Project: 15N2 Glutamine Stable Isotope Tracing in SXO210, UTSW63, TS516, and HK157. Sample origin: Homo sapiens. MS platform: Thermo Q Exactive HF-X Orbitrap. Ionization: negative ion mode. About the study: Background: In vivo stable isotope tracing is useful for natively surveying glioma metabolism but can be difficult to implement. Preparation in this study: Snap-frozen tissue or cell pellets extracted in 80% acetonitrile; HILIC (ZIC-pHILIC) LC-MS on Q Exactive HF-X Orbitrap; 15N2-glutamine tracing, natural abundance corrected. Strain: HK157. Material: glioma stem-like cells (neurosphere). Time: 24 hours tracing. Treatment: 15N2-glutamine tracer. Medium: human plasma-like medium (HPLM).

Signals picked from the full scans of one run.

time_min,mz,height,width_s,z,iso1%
1.12,137.024,8.7e4,7,-,-
1.12,225.186,8.2e4,14,-,-
1.12,197.155,7.7e4,14,-,-
1.12,126.031,7.3e4,9,-,-
1.12,145.051,7.1e4,11,-,-
1.12,237.125,7.1e4,30,-,-
1.12,86.000,7.1e4,5,-,-
1.12,112.052,6.9e4,33,-,-
1.12,866.593,6.5e4,14,-,-
1.12,101.080,6.2e4,36,-,-
1.14,834.530,1.3e5,15,-,-
1.14,814.562,1.2e5,9,-,-
1.14,859.535,1.2e5,16,1,59
1.14,768.556,1.2e5,19,-,-
1.14,199.222,7.8e4,9,-,-
1.14,784.515,5.2e4,17,-,-
1.14,313.239,3.9e4,10,-,-
1.16,255.156,3.8e5,10,1,27
1.16,213.186,3.6e5,13,-,-
1.16,841.581,2.1e5,18,1,41
1.16,283.174,2.0e5,10,-,-
1.16,299.259,1.5e5,13,-,-
1.16,155.071,1.5e5,14,-,-
1.16,283.276,1.1e5,18,-,-
1.16,303.233,1.1e5,14,-,-
1.16,862.556,9.8e4,10,-,-
1.16,207.139,8.6e4,13,-,-
1.16,820.600,8.3e4,16,-,-
1.16,367.358,7.6e4,11,-,-
1.16,167.994,7.6e4,36,-,-
1.18,321.174,3.0e5,14,-,-
1.18,269.140,2.2e5,11,-,-
1.18,255.243,1.8e5,13,-,-
1.18,165.013,1.4e5,39,-,-
1.18,239.096,1.0e5,10,-,-
1.18,107.956,7.6e4,6,-,-
1.18,794.572,7.3e4,15,-,-
1.18,99.045,6.8e4,37,-,-
1.20,255.307,4.3e5,3,-,-
1.20,789.550,2.8e5,16,-,-
1.20,761.583,2.6e5,23,-,-
1.20,271.228,1.9e5,16,1,27
1.20,276.111,1.8e5,25,-,-
1.20,835.535,1.7e5,17,-,-
1.20,283.257,1.6e5,16,-,-
1.20,162.982,1.6e5,7,-,-
1.20,351.221,1.5e5,16,-,-
1.20,761.518,1.4e5,18,-,-
1.20,745.559,9.4e4,25,-,-
1.20,227.165,9.0e4,14,-,-
1.20,283.192,7.8e4,14,-,-
1.20,236.106,6.9e4,32,-,-
1.20,237.080,6.8e4,10,-,-
1.20,796.588,6.6e4,10,-,-
1.20,118.992,6.2e4,10,-,-
1.20,113.061,6.1e4,17,-,-
1.20,255.248,5.8e4,11,-,-
1.20,286.185,5.3e4,10,-,-
1.20,308.162,4.7e4,9,-,-
1.22,836.546,2.4e5,18,1,48
1.22,348.039,1.2e5,33,-,-
1.22,687.546,1.0e5,19,-,-
1.22,199.175,9.2e4,7,-,-
1.22,241.181,8.7e4,10,-,-
1.22,204.103,8.0e4,15,-,-
1.22,127.003,7.7e4,9,-,-
1.22,225.025,7.2e4,19,-,-
1.22,804.614,5.9e4,9,-,-
1.22,323.190,5.7e4,14,-,-
1.24,186.998,2.9e5,181,-,-
1.24,87.009,2.8e5,38,-,-
1.24,252.017,1.0e5,33,-,-
1.24,102.020,8.8e4,38,-,-
1.24,169.087,7.7e4,6,-,-
1.24,253.124,7.7e4,13,-,-
1.24,283.049,7.0e4,18,-,-
1.24,421.943,6.3e4,6,-,-
1.24,715.512,5.1e4,8,-,-
1.24,322.178,3.9e4,7,-,-
1.26,101.024,2.0e5,36,-,-
1.26,98.025,2.0e5,39,-,-
1.26,244.138,1.2e5,13,-,-
1.26,158.912,6.6e4,37,-,-
1.28,72.009,1.9e5,39,-,-
1.28,75.009,1.6e5,37,-,-
1.28,185.014,8.1e4,18,-,-
1.28,223.065,6.8e4,7,-,-
1.28,111.009,6.5e4,29,-,-
1.28,120.038,5.3e4,25,-,-
1.28,73.041,5.2e4,13,-,-
1.28,688.549,5.1e4,18,-,-
1.28,171.066,5.1e4,28,-,-
1.30,307.159,2.7e5,19,-,-
1.30,100.004,2.4e5,42,-,-
1.30,763.562,6.4e4,17,-,-
1.30,198.014,4.2e4,17,-,-
1.32,348.276,1.7e5,22,-,-
1.32,153.056,1.2e5,10,-,-
1.32,170.028,7.7e4,8,-,-
1.32,196.026,7.0e4,24,-,-
1.32,127.040,5.4e4,15,-,-
1.32,758.572,3.6e4,8,-,-
1.33,181.016,7.6e5,50,-,-
1.33,253.145,2.3e5,8,-,-
1.33,146.000,2.1e5,39,-,-
1.33,213.150,1.7e5,10,-,-
1.33,151.061,1.2e5,38,-,-
1.33,145.016,8.9e4,34,-,-
1.33,160.512,8.5e4,7,-,-
1.33,616.472,8.4e4,24,-,-
1.33,116.934,7.5e4,37,-,-
1.33,73.018,7.3e4,36,-,-
1.33,141.056,4.6e4,24,-,-
1.33,213.016,4.4e4,9,-,-
1.33,229.112,4.3e4,17,-,-
1.33,818.557,4.1e4,13,-,-
1.33,843.597,3.8e4,10,-,-
1.33,774.546,3.7e4,20,-,-
1.35,209.155,1.6e5,13,-,-
1.35,151.040,1.3e5,10,-,-
1.35,114.936,1.1e5,32,-,-
1.35,87.020,9.4e4,22,-,-
1.35,285.207,6.1e4,11,-,-
1.35,384.991,5.7e4,15,-,-
1.35,94.985,5.2e4,21,-,-
1.35,222.975,5.1e4,36,-,-
1.35,145.051,5.1e4,10,-,-
1.35,193.016,5.0e4,21,-,-
1.37,169.031,1.9e5,5,-,-
1.37,249.032,1.5e5,8,-,-
1.37,283.355,8.1e4,5,-,-
1.37,137.012,7.1e4,34,-,-
1.37,135.045,5.4e4,21,-,-
1.37,142.051,4.0e4,9,-,-
1.39,168.949,2.2e5,8,-,-
1.39,122.000,1.2e5,39,-,-
1.39,127.003,9.2e4,10,-,-
1.39,478.391,6.0e4,25,-,-
1.39,88.040,5.8e4,29,-,-
1.41,146.025,1.9e5,11,-,-
1.41,181.035,1.3e5,39,-,-
1.41,162.020,9.4e4,7,-,-
1.41,225.008,8.4e4,17,-,-
1.41,155.108,5.3e4,13,-,-
1.41,185.082,5.0e4,21,-,-
1.43,384.986,1.1e5,31,-,-
1.43,199.134,9.7e4,16,-,-
1.43,185.998,7.8e4,21,-,-
1.43,101.058,6.4e4,37,-,-
1.43,138.941,5.5e4,14,-,-
1.43,258.029,5.4e4,7,-,-
1.43,139.015,4.8e4,13,-,-
1.45,138.020,4.1e5,9,-,-
1.45,186.014,3.1e5,33,-,-
1.45,293.176,1.7e5,32,-,-
1.45,124.997,1.4e5,17,-,-
1.45,112.999,1.4e5,30,-,-
1.45,385.110,1.3e5,11,-,-
1.45,224.035,1.1e5,26,-,-
1.45,86.025,1.1e5,15,-,-
1.45,213.019,8.3e4,32,-,-
1.45,185.057,7.4e4,32,-,-
1.45,185.014,6.9e4,10,-,-
1.45,88.049,6.4e4,20,-,-
1.45,167.038,6.3e4,6,-,-
1.45,83.025,6.2e4,36,-,-
1.45,176.994,5.7e4,22,-,-
1.45,124.992,5.6e4,34,-,-
1.45,184.938,5.4e4,15,-,-
1.45,223.099,5.0e4,16,-,-
1.45,673.482,4.2e4,17,-,-
1.45,94.005,3.5e4,11,-,-
1.47,179.021,7.0e5,176,1,8
1.47,221.082,1.2e5,8,-,-
1.47,132.020,8.5e4,31,-,-
1.47,134.997,6.5e4,29,-,-
1.47,554.347,5.4e4,14,-,-
1.47,125.007,5.0e4,9,-,-
1.47,367.047,3.6e4,23,-,-
1.49,197.011,3.5e5,53,-,-
1.49,195.043,2.1e5,25,-,-
1.49,89.024,2.0e5,39,-,-
1.49,156.999,1.0e5,29,-,-
1.49,85.004,9.6e4,30,-,-
1.49,213.044,5.5e4,6,-,-
1.49,180.008,4.2e4,13,-,-
1.51,168.032,2.2e5,39,-,-
1.51,225.111,1.3e5,9,-,-
1.51,299.027,7.4e4,20,-,-
1.51,141.924,6.2e4,33,-,-
1.53,480.310,1.3e5,14,-,-
1.53,195.014,1.1e5,39,-,-
1.53,464.315,1.1e5,26,-,-
1.53,127.003,9.6e4,13,-,-
1.53,87.047,7.4e4,20,-,-
1.53,217.108,6.3e4,9,-,-
1.53,157.051,6.2e4,36,-,-
1.53,204.913,5.3e4,13,-,-
1.53,321.220,5.1e4,22,-,-
1.53,77.015,5.0e4,15,-,-
1.53,255.309,5.0e4,11,-,-
1.53,283.354,4.8e4,10,-,-
1.55,143.071,4.2e5,7,-,-
1.55,204.005,9.3e4,37,-,-
1.55,113.024,9.1e4,38,-,-
1.55,119.947,7.2e4,18,-,-
1.55,451.363,6.3e4,20,-,-
1.55,244.982,4.8e4,25,-,-
1.55,157.006,4.1e4,10,-,-
1.55,113.061,3.9e4,14,-,-
1.55,233.041,3.9e4,24,-,-
1.55,660.417,3.8e4,8,-,-
1.56,187.134,3.4e5,10,1,14
1.56,148.999,2.9e5,178,-,-
1.56,96.970,2.0e5,39,-,-
1.56,138.988,1.7e5,24,-,-
1.56,168.994,1.4e5,23,-,-
1.56,99.006,1.3e5,24,-,-
1.56,270.208,1.0e5,14,-,-
1.56,202.037,9.8e4,26,-,-
1.56,129.019,8.0e4,14,-,-
1.56,215.033,6.8e4,24,-,-
1.56,187.026,5.7e4,6,-,-
1.56,452.339,3.8e4,10,-,-
1.58,436.284,9.4e4,17,-,-
1.58,215.165,6.3e4,8,-,-
1.58,140.986,5.3e4,10,-,-
1.58,215.021,5.1e4,24,-,-
1.60,270.102,2.2e5,31,-,-
1.60,185.118,1.3e5,16,-,-
1.60,169.098,1.3e5,37,-,-
1.60,164.994,1.2e5,38,-,-
1.60,384.835,1.1e5,16,-,-
1.60,478.295,8.6e4,17,-,-
1.60,96.985,7.2e4,29,-,-
1.60,183.013,6.0e4,28,-,-
1.60,203.021,5.7e4,20,-,-
1.60,185.058,5.4e4,10,-,-
1.60,152.939,5.4e4,18,-,-
1.60,159.103,4.8e4,6,-,-
1.60,167.058,4.5e4,9,-,-
1.60,139.979,4.1e4,8,-,-
1.62,72.993,7.5e5,39,-,-
1.62,146.966,1.6e5,17,-,-
1.62,133.004,1.4e5,39,-,-
1.62,117.035,1.2e5,8,-,-
1.62,230.045,8.8e4,33,-,-
1.62,208.065,8.0e4,28,-,-
1.62,391.051,6.5e4,8,-,-
1.62,462.300,6.3e4,21,-,-
1.62,351.033,6.3e4,8,-,-
1.62,78.967,3.7e4,18,-,-
1.64,121.031,5.6e5,41,-,-
1.64,94.998,2.1e5,10,-,-
1.64,120.035,1.6e5,33,-,-
1.64,192.958,1.3e5,24,-,-
1.64,329.191,1.3e5,9,-,-
1.64,136.044,9.5e4,18,-,-
1.64,195.033,8.3e4,6,-,-
1.64,135.031,8.0e4,11,-,-
1.64,154.064,8.0e4,5,-,-
1.64,160.911,8.0e4,34,-,-
1.64,171.060,6.9e4,7,-,-
1.64,194.940,6.5e4,18,-,-
1.64,198.955,6.4e4,9,-,-
1.64,415.095,6.2e4,6,-,-
1.64,158.989,6.0e4,11,-,-
1.64,194.937,5.2e4,21,-,-
1.64,155.071,5.2e4,5,-,-
1.64,223.100,5.0e4,10,-,-
1.64,272.033,4.3e4,7,-,-
1.64,109.025,4.2e4,23,-,-
1.66,160.015,2.8e5,31,-,-
1.66,158.000,1.3e5,39,-,-
1.66,155.005,9.9e4,10,-,-
1.66,192.053,9.5e4,7,-,-
1.66,125.002,9.3e4,14,-,-
1.66,142.020,8.9e4,33,-,-
1.66,210.914,8.2e4,22,-,-
1.66,186.077,6.4e4,28,-,-
1.66,138.944,5.6e4,10,-,-
1.68,206.013,1.7e5,5,-,-
1.68,80.965,1.4e5,6,-,-
1.68,125.002,1.3e5,8,-,-
1.68,599.321,1.1e5,7,-,-
1.68,109.942,1.0e5,15,-,-
1.68,262.096,1.0e5,11,-,-
1.68,74.007,9.5e4,8,-,-
1.68,92.928,7.4e4,10,-,-
1.68,86.000,7.3e4,29,-,-
1.68,225.007,6.2e4,10,-,-
1.70,171.103,3.4e5,15,-,-
1.70,174.955,1.1e5,21,-,-
1.70,127.015,9.9e4,10,-,-
1.72,112.986,4.2e5,21,-,-
1.72,96.977,3.2e5,45,-,-
1.74,118.005,5.1e5,166,-,-
1.74,139.938,1.6e5,50,-,-
1.76,235.972,5.9e5,10,-,-
1.76,255.088,4.1e5,19,-,-
1.76,450.359,2.9e5,16,-,-
1.76,98.691,2.7e5,6,-,-
1.76,136.943,2.6e5,42,-,-
1.76,241.039,2.0e5,18,-,-
1.77,200.903,8.1e5,7,-,-
1.77,224.882,5.3e5,8,-,-
1.77,207.012,5.3e5,7,-,-
1.77,99.207,5.1e5,6,-,-
1.77,98.692,4.2e5,6,-,-
1.77,300.890,3.2e5,6,-,-
1.77,497.168,2.7e5,13,-,-
1.77,77.574,2.4e5,8,-,-
1.77,148.015,1.8e5,93,-,-
1.77,72.490,1.7e5,7,-,-
1.79,84.951,5.3e5,8,-,-
1.79,149.994,3.6e5,24,-,-
1.79,240.856,2.4e5,7,-,-
1.79,167.020,2.3e5,37,-,-
1.79,153.021,1.8e5,49,-,-
1.79,126.010,1.7e5,15,-,-
1.81,307.113,6.2e5,10,-,-
1.81,160.010,3.9e5,38,-,-
1.81,234.064,2.6e5,8,-,-
1.81,121.004,2.3e5,42,-,-
1.81,169.015,2.3e5,50,-,-
1.83,241.072,7.9e5,11,2,31
1.83,391.286,5.4e5,11,-,-
1.83,232.038,3.6e5,166,-,-
1.83,174.008,2.9e5,7,-,-
1.85,199.091,4.8e5,8,-,-
1.85,137.024,3.2e5,5,-,-
1.85,251.033,2.3e5,173,-,-
1.87,333.092,6.9e5,6,-,-
1.87,190.016,4.5e5,7,-,-
1.87,228.161,4.4e5,5,-,-
1.87,157.087,3.2e5,7,-,-
1.87,249.078,3.0e5,18,-,-
1.87,247.072,2.2e5,5,-,-
1.87,156.001,1.9e5,3,-,-
1.87,422.328,1.5e5,13,-,-
1.87,204.005,1.1e5,8,-,-
1.87,166.016,7.8e4,9,-,-
1.89,217.027,5.5e5,13,-,-
1.89,149.061,2.5e5,6,-,-
1.89,164.035,2.1e5,3,-,-
1.89,365.164,1.6e5,5,-,-
1.89,173.118,1.4e5,7,-,-
1.89,199.098,1.0e5,5,-,-
1.89,327.181,7.7e4,3,-,-
1.91,178.067,5.4e5,5,2,16
1.91,204.124,2.7e5,6,-,-
1.91,371.157,2.6e5,5,-,-
1.91,357.142,1.9e5,3,-,-
1.91,360.240,7.9e4,3,-,-
1.91,157.051,7.2e4,7,-,-
1.91,116.960,6.5e4,8,-,-
1.91,296.006,5.3e4,21,-,-
1.93,134.047,3.8e5,9,-,-
1.93,214.145,1.5e5,5,-,-
1.93,96.009,8.0e4,16,-,-
1.93,230.032,7.7e4,17,-,-
1.93,356.104,7.0e4,6,-,-
1.93,160.949,6.7e4,71,-,-
1.93,423.331,6.5e4,5,-,-
1.93,836.546,5.0e4,6,-,-
1.93,790.562,4.3e4,26,-,-
1.93,296.082,4.2e4,8,-,-
1.93,452.339,4.1e4,10,-,-
1.93,722.514,3.9e4,7,-,-
1.95,72.009,2.2e5,10,-,-
1.95,168.985,1.8e5,7,-,-
1.95,159.031,1.7e5,9,-,-
1.95,134.997,1.6e5,6,-,-
1.95,95.025,5.5e4,21,-,-
1.95,841.581,3.7e4,8,-,-
1.95,117.056,3.7e4,29,-,-
1.96,168.985,2.0e5,19,-,-
1.96,85.004,9.6e4,104,-,-
1.96,154.064,5.2e4,7,-,-
1.96,244.982,4.5e4,56,-,-
1.96,167.010,3.8e4,9,-,-
1.98,169.031,3.0e5,21,-,-
1.98,198.966,5.1e4,10,-,-
1.98,262.872,3.5e4,26,-,-
1.98,786.530,3.5e4,15,-,-
1.98,144.975,3.5e4,35,-,-
2.00,220.945,7.4e4,19,-,-
2.00,73.041,7.0e4,28,-,-
2.00,139.976,5.9e4,66,-,-
2.00,223.031,4.7e4,21,-,-
2.02,384.829,1.4e5,12,-,-
2.02,168.978,7.6e4,14,-,-
2.02,235.985,5.8e4,15,-,-
2.02,131.035,3.9e4,23,-,-
2.04,169.030,3.1e5,9,-,-
2.04,98.025,2.3e5,73,-,-
2.04,385.113,1.8e5,68,-,-
2.04,182.521,9.3e4,44,-,-
2.04,384.991,6.9e4,61,-,-
2.04,838.562,4.2e4,12,-,-
